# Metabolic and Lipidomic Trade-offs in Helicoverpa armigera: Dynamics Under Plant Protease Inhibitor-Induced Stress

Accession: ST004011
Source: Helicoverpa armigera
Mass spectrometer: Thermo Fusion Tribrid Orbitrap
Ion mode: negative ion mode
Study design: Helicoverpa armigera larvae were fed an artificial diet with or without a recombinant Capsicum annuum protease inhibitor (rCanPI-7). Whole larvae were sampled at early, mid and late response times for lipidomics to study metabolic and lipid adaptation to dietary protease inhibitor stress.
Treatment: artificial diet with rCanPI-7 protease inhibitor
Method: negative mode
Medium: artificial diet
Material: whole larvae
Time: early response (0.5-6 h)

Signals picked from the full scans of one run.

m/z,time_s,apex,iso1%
439.283,302,8.8e4,28
538.333,302,4.8e4,34
623.454,302,3.8e4,51
540.352,302,2.1e4,34
327.290,302,1.9e4,-
498.915,302,1.9e4,-
346.101,302,1.5e4,-
466.302,302,1.4e4,-
603.427,302,1.3e4,-
676.327,302,1.3e4,-
372.901,302,1.2e4,-
480.801,302,9.1e3,-
552.334,302,9.0e3,-
433.332,302,8.9e3,-
530.866,304,3.1e4,-
509.331,304,1.5e4,-
326.903,304,1.5e4,-
300.902,304,1.4e4,-
370.886,304,1.2e4,-
461.312,304,1.1e4,-
414.135,304,1.1e4,-
600.853,304,9.7e3,-
329.270,304,9.1e3,-
372.124,306,8.3e4,-
594.378,306,5.9e4,35
328.130,306,3.7e4,-
356.129,306,2.8e4,-
462.879,306,2.8e4,-
343.122,306,2.6e4,-
353.130,306,2.5e4,-
553.270,306,2.0e4,33
227.201,306,1.7e4,-
481.299,306,1.7e4,-
563.289,306,1.4e4,-
673.320,306,9.5e3,-
390.880,306,9.2e3,-
370.296,307,5.1e4,26
360.267,307,4.0e4,26
436.877,307,3.1e4,-
446.289,307,1.8e4,-
